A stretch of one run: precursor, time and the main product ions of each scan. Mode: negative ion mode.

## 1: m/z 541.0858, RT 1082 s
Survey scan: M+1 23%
m/e | relative abundance
497.0939 | 100
213.0142 | 98
61.0093 | 24
302.2428 | 20
156.8287 | 12
418.1212 | 11
303.1482 | 11
142.9690 | 10
205.8950 | 10
91.9296 | 10

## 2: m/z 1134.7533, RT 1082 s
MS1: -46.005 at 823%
m/e | relative abundance
218.9371 | 100
218.9164 | 56
367.9291 | 46
272.0158 | 45

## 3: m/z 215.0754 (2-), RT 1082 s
m/e | relative abundance
194.9868 | 100
125.8723 | 82
166.9918 | 49
218.9427 | 46
218.9213 | 38
60.6545 | 36
157.8627 | 29
128.9950 | 26
57.2304 | 26
140.4025 | 23
133.5835 | 23
71.0939 | 23
209.4676 | 21
172.0527 | 21
57.3781 | 20
69.7420 | 20
70.8413 | 20

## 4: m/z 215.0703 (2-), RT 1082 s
m/e | relative abundance
194.9869 | 100
125.8724 | 73
166.9920 | 68
195.0059 | 44
61.0085 | 39
61.0114 | 37
128.9949 | 29
65.7047 | 25
52.8285 | 24
53.1954 | 24

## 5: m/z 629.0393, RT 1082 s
m/e | relative abundance
629.0412 | 100
214.7847 | 95
214.7590 | 56
61.0075 | 37
535.6234 | 17
238.2513 | 17
266.1383 | 16
514.3629 | 15

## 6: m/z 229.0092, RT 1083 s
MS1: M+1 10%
m/e | relative abundance
229.0091 | 100

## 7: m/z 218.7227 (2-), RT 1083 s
m/e | relative abundance
198.9817 | 100
170.9868 | 58
60.7086 | 55
198.9996 | 42
178.9918 | 40
89.0234 | 37
185.2347 | 35
190.9887 | 35
132.9887 | 35
139.4926 | 33
62.4932 | 32
92.5052 | 31
62.6042 | 31
83.2937 | 29
118.9601 | 28
118.7555 | 27

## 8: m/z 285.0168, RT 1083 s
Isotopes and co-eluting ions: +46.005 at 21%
m/e | relative abundance
257.0217 | 100
264.9886 | 17
216.9895 | 14
244.9828 | 14
106.8839 | 8
178.9933 | 7
56.9258 | 7
247.8739 | 7
89.0418 | 7

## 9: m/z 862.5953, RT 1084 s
m/e | relative abundance
213.0139 | 100
236.9005 | 64
706.6663 | 62
226.2516 | 60
80.9924 | 57

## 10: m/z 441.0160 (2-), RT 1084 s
m/e | relative abundance
441.0157 | 100
218.3843 | 15
218.4051 | 10
154.1921 | 9
60.6704 | 8
79.3198 | 8
399.4223 | 7
395.5206 | 7
411.0379 | 7
259.5105 | 7
92.9221 | 7
55.1565 | 6

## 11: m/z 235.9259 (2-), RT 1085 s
m/e | relative abundance
103.9190 | 100
61.0061 | 84
146.9375 | 83
87.9241 | 73
102.9476 | 70
243.4757 | 37
86.4341 | 33
156.5072 | 31
57.1327 | 30
157.6126 | 29
72.4602 | 29

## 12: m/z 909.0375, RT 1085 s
m/e | relative abundance
169.2290 | 100
703.9330 | 88
77.5280 | 75
207.9489 | 74
141.1178 | 71
64.4527 | 60

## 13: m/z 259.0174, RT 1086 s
m/e | relative abundance
259.0174 | 100
213.0140 | 30
143.0108 | 10
239.0139 | 7
211.0155 | 3
192.9877 | 2
218.9866 | 2
231.0238 | 2
163.0178 | 2
201.9795 | 1
230.9870 | 1
61.0730 | 1

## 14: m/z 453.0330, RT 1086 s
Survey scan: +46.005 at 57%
m/e | relative abundance
453.0334 | 100
213.0141 | 48
143.0103 | 22
237.2516 | 9
104.9547 | 9
412.2409 | 9
102.8888 | 7

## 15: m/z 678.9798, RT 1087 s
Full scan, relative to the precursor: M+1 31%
m/e | relative abundance
166.9917 | 100
217.9324 | 38
678.9802 | 16
314.9864 | 15
633.0064 | 13
57.0594 | 12
74.9477 | 11
87.9952 | 11
103.9481 | 11

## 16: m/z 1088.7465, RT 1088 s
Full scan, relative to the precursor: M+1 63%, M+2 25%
m/e | relative abundance
197.1291 | 100
155.0820 | 53
186.1234 | 50
143.1175 | 41
144.1012 | 40
284.9800 | 39
102.9758 | 39
92.9251 | 32

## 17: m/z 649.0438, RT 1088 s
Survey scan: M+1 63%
m/e | relative abundance
649.0439 | 100
435.0219 | 27
61.0150 | 21
61.0120 | 20
61.0035 | 20
292.0588 | 16
225.1937 | 14

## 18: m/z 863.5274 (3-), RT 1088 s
m/e | relative abundance
844.0775 | 100

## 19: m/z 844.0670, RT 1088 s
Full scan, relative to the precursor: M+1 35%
m/e | relative abundance
61.0138 | 100
69.3507 | 82
98.5957 | 76
116.1736 | 73
77.4510 | 70
61.0057 | 69
120.8449 | 66

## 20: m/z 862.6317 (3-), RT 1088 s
m/e | relative abundance
1155.9618 | 100

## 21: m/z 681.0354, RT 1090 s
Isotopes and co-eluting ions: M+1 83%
m/e | relative abundance
61.0044 | 100
681.0327 | 95
673.4570 | 77
61.0012 | 76
253.9238 | 64
178.2322 | 63
164.8043 | 55

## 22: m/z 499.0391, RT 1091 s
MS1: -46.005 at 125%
m/e | relative abundance
215.2729 | 100
453.0331 | 75
213.0135 | 16
113.9946 | 14
115.8524 | 13
179.9374 | 12
50.0345 | 12

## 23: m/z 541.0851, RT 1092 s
m/e | relative abundance
497.0954 | 100
213.0143 | 79
217.1470 | 44
472.7870 | 12
195.0239 | 12
336.9589 | 11
445.5234 | 9
96.0243 | 9
55.9312 | 9

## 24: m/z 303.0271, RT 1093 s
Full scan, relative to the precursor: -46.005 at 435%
m/e | relative abundance
257.0217 | 100
217.1351 | 52
216.9886 | 32
282.9801 | 23
262.7909 | 12
83.8847 | 12
51.9153 | 11

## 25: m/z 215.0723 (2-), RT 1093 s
m/e | relative abundance
125.8723 | 100
194.9866 | 71
157.8624 | 49
218.9156 | 38
166.9928 | 38
122.8931 | 22
76.2734 | 18
67.5993 | 18
165.5772 | 18
211.5177 | 17
73.9632 | 17
229.0413 | 17
158.1199 | 16
59.5540 | 16
63.4762 | 16
53.5862 | 16
218.9418 | 16
50.8102 | 16

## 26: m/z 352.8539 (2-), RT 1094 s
m/e | relative abundance
215.0775 | 100
60.9207 | 19
96.9589 | 18
332.9817 | 14
90.8251 | 14
78.0081 | 14
69.9887 | 13
50.0859 | 13
66.9847 | 13
209.0024 | 12
155.1852 | 12
132.1038 | 12
71.7718 | 11
52.9236 | 11
63.8421 | 11
56.0761 | 11
92.7414 | 11

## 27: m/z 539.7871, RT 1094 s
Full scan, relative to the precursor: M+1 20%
m/e | relative abundance
215.0986 | 100
496.0977 | 34
302.1928 | 24
60.9188 | 21
60.9157 | 21
537.1161 | 14

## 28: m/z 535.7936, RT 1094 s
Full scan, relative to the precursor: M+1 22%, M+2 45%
m/e | relative abundance
302.2302 | 100
470.2042 | 65
484.0097 | 55
167.8337 | 55
474.2455 | 53
486.1909 | 52
395.2983 | 49

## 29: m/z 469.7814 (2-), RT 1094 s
m/e | relative abundance
215.4618 | 100
215.4359 | 41
60.8560 | 38
302.2314 | 32
277.4089 | 27
53.3790 | 26
50.1617 | 25
103.0170 | 23
431.9199 | 23
54.3604 | 23
51.2785 | 22
82.0721 | 21
331.9701 | 21
437.6017 | 20
70.1575 | 20

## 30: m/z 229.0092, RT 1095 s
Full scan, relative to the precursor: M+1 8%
m/e | relative abundance
229.0090 | 100

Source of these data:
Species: Mus musculus
Acquired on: Thermo Q Exactive HF-X Orbitrap
Sample: extract: water/methanol/MTBE liquid-liquid partition; strain: C57BL/6J; material: liver; method: reversed phase C18 lipidomics, positive/negative switching; genotype: wild type; experimental factor(s): p53 +/+
Study: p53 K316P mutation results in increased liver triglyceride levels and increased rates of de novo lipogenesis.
